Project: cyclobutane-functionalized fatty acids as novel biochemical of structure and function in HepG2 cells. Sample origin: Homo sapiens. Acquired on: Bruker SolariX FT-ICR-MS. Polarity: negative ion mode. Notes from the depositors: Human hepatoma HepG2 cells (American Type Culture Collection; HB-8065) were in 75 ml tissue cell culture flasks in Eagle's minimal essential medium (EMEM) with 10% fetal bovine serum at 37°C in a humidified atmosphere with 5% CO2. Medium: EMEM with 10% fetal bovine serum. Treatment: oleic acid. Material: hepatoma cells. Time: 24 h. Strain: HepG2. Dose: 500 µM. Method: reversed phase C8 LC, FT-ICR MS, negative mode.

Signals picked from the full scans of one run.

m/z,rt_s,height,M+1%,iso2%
746.536,1584,2.5e5,-,-
719.519,1584,2.5e5,-,-
668.543,1584,2.1e5,-,-
486.727,1584,2.0e5,85,-
1391.049,1584,2.0e5,-,-
1499.020,1584,1.8e5,-,-
1168.717,1584,1.5e5,83,-
665.580,1584,1.5e5,-,-
1460.012,1585,2.8e6,99,44
1032.690,1585,1.5e6,55,23
693.555,1585,6.3e5,51,14
742.462,1585,4.9e5,46,-
638.562,1585,2.9e5,-,-
1705.165,1585,2.5e5,-,-
148.716,1585,2.3e5,-,-
371.292,1585,1.9e5,50,-
1485.878,1585,1.6e5,96,-
358.270,1585,1.4e5,-,-
743.076,1585,1.4e5,-,-
1006.675,1586,1.1e6,-,-
1524.037,1586,2.4e5,75,-
247.855,1586,1.7e5,-,-
742.524,1587,8.4e7,45,11
1486.019,1587,8.9e6,89,44
247.523,1587,5.4e6,44,-
371.278,1587,1.2e6,46,-
371.265,1587,8.3e5,-,-
148.515,1587,5.6e5,-,-
495.399,1587,5.1e5,86,-
1500.031,1587,2.2e5,-,-
185.640,1587,1.8e5,-,-
185.643,1587,1.3e5,-,-
690.591,1588,3.8e5,48,-
1447.052,1588,3.1e5,-,-
826.088,1588,2.9e5,43,-
743.580,1588,2.6e5,-,-
664.577,1588,2.4e5,-,-
1475.026,1588,2.2e5,-,-
1704.161,1588,2.2e5,-,-
754.523,1589,5.6e5,54,-
1007.679,1589,5.5e5,38,-
1498.015,1589,2.0e5,-,-
1706.168,1589,1.6e5,-,-
1568.132,1589,1.3e5,-,-
743.598,1590,1.6e5,-,-
148.516,1590,4.8e5,-,-
1476.033,1590,1.5e5,-,-
724.514,1590,1.3e5,-,-
1512.033,1591,5.8e5,112,68
810.507,1591,4.6e5,-,-
870.646,1592,6.7e5,70,-
1474.024,1592,3.1e5,-,-
667.540,1592,2.9e5,-,-
1365.039,1592,1.2e5,-,-
1152.723,1593,1.8e5,-,-
780.537,1593,1.6e5,-,-
811.511,1594,2.5e5,-,-
780.375,1595,7.0e5,45,-
815.545,1595,2.7e5,45,-
805.516,1595,2.0e5,55,-
1714.175,1595,1.3e5,-,-
1016.695,1596,7.5e5,70,27
844.632,1596,2.7e5,67,-
747.567,1598,2.4e5,-,-
1035.708,1598,1.3e5,-,-
990.681,1598,7.7e5,57,26
1173.251,1599,3.7e5,107,93
788.546,1599,1.3e5,-,-
637.577,1600,5.1e5,42,-
750.528,1600,4.6e5,62,-
749.555,1601,3.7e5,-,-
249.198,1601,1.8e5,53,-
844.566,1601,1.5e5,-,-
1182.731,1601,1.3e5,-,-
747.550,1602,3.1e6,-,-
854.651,1602,5.7e5,44,-
840.556,1603,2.3e5,-,-
765.510,1603,1.8e5,-,-
678.591,1604,1.7e5,-,-
652.577,1604,1.4e5,-,-
828.638,1605,2.4e5,70,-
748.553,1606,1.5e6,-,-
1020.690,1607,6.3e5,67,-
841.559,1607,1.6e5,-,-
858.646,1611,2.8e5,-,-
919.700,1612,1.4e5,74,-
669.556,1613,1.2e5,59,-
859.650,1614,1.6e5,-,-
831.530,1614,1.3e5,-,-
741.512,1615,1.5e5,-,-
721.584,1615,1.3e5,68,-
794.552,1615,9.8e5,50,18
1501.034,1615,2.3e5,-,-
1472.062,1615,2.2e5,-,-
731.527,1616,2.5e5,-,-
1528.059,1616,1.4e5,-,-
1539.054,1617,5.3e5,59,-
1004.696,1617,3.0e5,54,-
771.546,1617,2.6e5,-,-
256.195,1618,5.5e5,48,-
1473.067,1618,2.0e5,-,-
768.500,1618,2.0e5,-,-
1416.120,1618,1.7e5,129,-
692.606,1619,2.6e6,47,14
230.882,1619,1.6e5,-,-
768.538,1620,1.1e7,47,13
256.195,1620,5.7e5,46,-
1538.051,1620,4.2e5,-,-
836.522,1620,2.9e5,81,-
1526.053,1620,2.6e5,82,-
709.596,1620,2.4e5,-,-
730.524,1621,6.4e5,-,-
1197.750,1621,2.5e5,55,-
1471.061,1621,2.4e5,-,-
384.287,1621,1.5e5,49,-
666.592,1622,6.3e5,38,13
756.539,1623,4.9e5,50,-
842.652,1623,1.5e5,-,-
1034.704,1624,9.6e5,62,26
1196.747,1624,2.9e5,-,-
776.509,1625,1.7e5,-,-
727.532,1625,1.4e5,-,-
808.405,1627,7.6e5,47,-
1247.264,1628,2.9e5,104,90
872.661,1629,4.4e5,63,-
700.515,1629,2.0e5,49,-
726.529,1630,2.4e5,-,-
820.567,1631,5.2e5,54,-
827.085,1631,1.3e5,-,-
802.542,1632,1.6e6,52,21
1018.711,1633,3.5e5,69,-
782.553,1634,1.4e5,-,-
706.621,1635,1.5e5,64,-
680.607,1638,3.2e5,46,-
776.527,1639,2.0e6,46,14
857.671,1639,1.9e5,-,-
802.522,1639,1.6e5,-,-
829.560,1640,2.0e5,-,-
856.667,1640,1.7e5,-,-
802.561,1641,1.8e5,-,-
239.522,1648,3.4e5,-,-
751.516,1648,2.5e5,-,-
718.502,1649,2.4e5,-,-
1322.277,1652,2.1e5,129,-
1321.272,1653,1.6e5,-,-
239.522,1654,7.2e5,-,-
719.508,1654,3.7e5,-,-
1502.049,1654,2.0e5,-,-
1325.274,1654,1.5e5,-,-
718.494,1655,4.2e5,47,-
256.867,1655,1.9e5,53,-
781.517,1655,1.8e5,-,-
770.582,1655,1.4e5,-,-
838.538,1655,1.2e5,-,-
694.622,1656,5.8e5,47,-
770.553,1657,3.5e6,51,14
836.435,1657,8.9e5,43,11
248.195,1657,5.5e5,-,-
750.513,1657,4.6e5,-,-
1516.065,1657,2.6e5,97,-
945.750,1658,1.9e5,52,-
1421.047,1658,1.9e5,-,-
744.504,1658,1.8e5,-,-
744.513,1658,3.7e5,45,-
1450.024,1658,2.6e5,-,-
744.574,1658,1.8e5,-,-
1528.069,1658,1.2e5,-,-
744.522,1659,8.4e5,-,-
744.556,1659,7.8e5,-,-
1476.036,1659,3.4e5,-,-
787.512,1659,1.9e5,-,-
773.564,1659,1.7e5,-,-
744.495,1659,1.5e5,-,-
359.266,1659,1.4e5,-,-
745.542,1660,4.8e6,-,-
1490.048,1660,6.7e5,95,47
248.195,1660,5.8e5,44,-
718.485,1660,2.2e5,-,-
752.544,1660,1.6e5,64,-
372.286,1660,1.6e5,49,-
919.736,1660,1.5e5,-,-
770.525,1660,1.4e5,-,-
719.528,1661,7.4e6,26,5
1464.040,1661,1.2e6,94,47
1503.052,1661,2.0e5,-,-
797.571,1661,1.7e5,-,-
239.522,1662,9.7e5,40,-
745.525,1662,4.0e5,-,-
745.560,1662,3.7e5,-,-
718.557,1662,3.0e5,45,48
747.533,1662,1.3e5,-,-
744.539,1663,1.1e7,-,-
746.545,1663,1.1e6,-,-
1438.022,1663,9.7e5,85,49
1422.052,1663,1.8e5,-,-
1462.020,1663,1.4e5,-,-
718.524,1664,1.7e7,-,-
239.522,1664,1.0e6,-,-
1477.040,1665,3.8e5,47,-
359.278,1665,2.4e5,-,-
796.568,1666,2.6e5,-,-
1451.028,1666,2.2e5,75,-
828.557,1667,3.6e5,-,-
786.509,1667,2.9e5,-,-
671.069,1668,1.4e5,-,-
716.509,1674,1.6e5,-,-
749.568,1675,2.4e5,-,-
947.767,1675,1.8e5,-,-
1398.288,1675,2.1e5,77,-
1395.291,1675,1.9e5,115,-
741.511,1675,1.4e5,-,-
1397.287,1678,2.7e5,-,-
948.768,1678,1.3e5,-,-
778.558,1680,2.9e5,-,-
793.517,1681,1.4e5,-,-
779.562,1684,1.5e5,-,-
864.464,1684,5.8e5,56,-
842.571,1688,1.5e5,-,-
975.737,1692,8.4e5,78,36
949.724,1692,2.3e5,82,-
822.582,1692,1.6e5,-,-
1470.305,1695,2.3e5,99,90
847.682,1695,1.7e5,-,-
873.696,1696,1.7e5,85,-
1469.303,1696,1.3e5,-,-
887.711,1706,5.0e6,60,18
295.925,1706,2.6e5,54,-
951.740,1709,3.2e5,66,-
892.493,1712,1.5e5,-,-
978.756,1713,1.6e5,-,-
1544.317,1714,2.1e5,98,87
927.741,1717,7.0e5,60,-
748.553,1717,1.4e5,-,-
901.726,1718,1.4e6,67,22
875.712,1719,8.5e5,61,20
849.698,1719,1.7e5,-,-
979.769,1721,1.8e5,77,-
742.523,1723,1.9e5,-,-
803.545,1724,1.9e5,-,-
776.527,1725,5.0e5,47,16
953.755,1726,6.3e5,55,-
915.742,1727,2.1e5,74,-
750.513,1727,1.4e5,-,-
955.767,1732,1.7e5,80,-
929.715,1735,1.5e5,-,-
929.756,1738,4.4e6,65,23
309.942,1739,2.7e5,64,-
903.742,1742,1.3e6,60,22
877.727,1743,1.4e5,-,-
957.786,1752,2.0e6,64,24
931.772,1754,1.2e6,69,22
905.758,1759,1.8e5,88,-
887.711,1761,2.7e5,-,-
985.815,1768,5.2e5,72,29
976.584,1769,1.8e5,-,-
959.802,1771,3.0e5,68,-
888.715,1774,1.6e5,-,-
718.524,1775,1.4e5,-,-
946.744,1778,1.3e5,-,-
1211.956,1780,1.5e5,105,-
1013.846,1784,1.6e5,-,-
1014.849,1786,1.8e5,-,-
798.583,1799,1.9e5,-,-
829.559,1803,1.5e5,-,-
772.569,1809,1.7e5,-,-
946.746,1815,1.3e5,75,-
750.513,1818,2.6e5,-,-
748.553,1820,1.6e5,-,-
743.527,1829,1.4e5,-,-
747.550,1833,2.8e5,-,-
766.523,1846,1.3e5,-,-
778.534,1854,1.5e5,-,-
748.553,1861,1.5e5,-,-
802.542,1864,7.1e5,-,-
764.507,1875,1.6e5,-,-
777.531,1898,4.1e5,-,-
766.522,1901,1.3e5,-,-
776.527,1913,8.3e5,-,-
743.527,1916,1.3e5,-,-
929.756,1918,1.4e5,-,-
778.534,1923,1.3e5,-,-
766.523,1940,1.4e5,-,-
827.086,1973,1.3e5,-,-
803.545,1984,3.5e5,31,-
778.533,2019,1.4e5,-,-
750.569,2079,1.3e5,-,-
778.533,2091,1.6e5,-,-
743.527,2104,1.3e5,-,-
778.533,2132,1.3e5,-,-
751.516,2134,1.3e5,-,-
747.550,2170,1.3e5,-,-
854.570,2174,1.5e5,-,-
827.084,2210,1.3e5,-,-
747.550,2224,1.6e5,-,-
1422.892,2241,1.5e5,-,-
764.507,2295,1.4e5,-,-
766.523,2336,1.3e5,-,-
1449.917,2359,2.0e5,101,-
1399.899,2378,1.3e5,-,-
1425.910,2380,1.9e5,-,-
1423.904,2384,4.1e5,83,-
749.565,2386,2.8e5,56,-
1397.890,2405,3.5e5,-,-
766.523,2413,1.6e5,-,-
1398.895,2421,3.0e5,-,-
1399.898,2425,1.8e5,-,-
1372.883,2442,1.7e5,-,-
1371.879,2445,2.0e5,-,-
855.575,2464,1.3e5,-,-
1372.884,2475,1.5e5,-,-
743.526,2496,1.4e5,-,-
1397.893,2503,1.4e5,-,-
1399.902,2515,1.4e5,-,-
855.574,2515,1.5e5,-,-
765.510,2518,1.4e5,-,-
1452.938,2548,3.2e5,-,-
765.510,2556,1.4e5,-,-
1453.941,2559,1.8e5,-,-
1451.934,2560,3.6e5,-,-
750.569,2573,1.5e5,-,-
764.507,2575,2.8e5,-,-
671.069,2577,1.3e5,-,-
1453.941,2579,1.7e5,-,-
1426.922,2580,4.9e5,54,-
1401.914,2596,2.0e5,-,-
1425.919,2602,5.4e5,-,-
1400.910,2603,3.2e5,-,-
767.526,2603,1.4e5,-,-
765.510,2607,1.8e5,-,-
1399.907,2622,4.0e5,-,-
765.510,2627,1.4e5,-,-
750.569,2632,1.3e5,-,-
1452.939,2653,1.4e5,-,-
765.510,2669,1.3e5,-,-
1401.916,2690,1.4e5,-,-
767.526,2703,1.4e5,-,-
1426.922,2713,1.3e5,-,-
1425.916,2720,1.4e5,-,-
750.569,2726,1.5e5,-,-
740.508,2732,1.9e5,-,-
1455.959,2741,1.3e5,-,-
855.573,2751,1.3e5,-,-
1455.958,2752,1.7e5,-,-
777.531,2754,1.6e5,-,-
750.569,2777,1.3e5,-,-
1429.939,2778,1.4e5,-,-
766.523,2783,2.8e5,-,-
1453.949,2788,3.4e5,-,-
855.574,2789,1.3e5,-,-
1455.957,2794,1.3e5,-,-
1429.939,2798,1.5e5,-,-
1454.953,2812,2.7e5,-,-
1455.958,2818,1.5e5,-,-
1429.940,2829,1.5e5,-,-
1455.958,2846,1.3e5,-,-
1455.955,2865,1.5e5,-,-
1427.934,2872,3.4e5,-,-
777.531,2894,1.3e5,-,-
827.086,2894,1.3e5,-,-
750.569,2901,1.5e5,-,-
1428.937,2903,3.2e5,60,-
855.574,2906,1.5e5,-,-
740.508,2938,1.3e5,-,-
768.538,2947,1.3e5,-,-
1429.940,2952,1.4e5,-,-
740.508,2979,1.3e5,-,-
740.508,3001,1.5e5,-,-
750.569,3012,1.5e5,-,-
716.509,3013,1.3e5,-,-
1455.963,3026,1.7e5,-,-
1457.971,3042,1.3e5,-,-
1456.969,3063,4.2e5,-,-
742.524,3064,8.1e5,-,-
740.508,3064,1.3e5,-,-
768.538,3065,1.3e5,-,-
981.102,3066,1.2e5,-,-
1455.965,3067,4.5e5,-,-
716.509,3067,1.7e5,55,-
743.527,3069,4.0e5,-,-
1457.974,3069,2.0e5,-,-
896.540,3069,1.6e5,-,-
810.507,3070,1.3e5,-,-
766.523,3071,1.6e5,-,-
718.525,3073,1.5e5,-,-
829.560,3074,5.4e5,-,-
844.512,3074,1.6e5,-,-
855.574,3074,3.4e5,-,-
803.545,3075,3.5e5,-,-
828.557,3076,1.0e6,-,-
777.531,3077,3.0e5,40,-
870.526,3078,1.6e5,-,-
744.541,3079,1.8e5,-,-
854.571,3080,5.7e5,-,-
790.543,3080,3.0e5,-,-
802.542,3081,8.0e5,-,-
816.557,3082,2.5e5,-,-
751.516,3082,1.2e5,-,-
776.528,3082,6.0e5,-,-
750.513,3085,3.1e5,-,-
750.569,3086,3.3e5,-,-
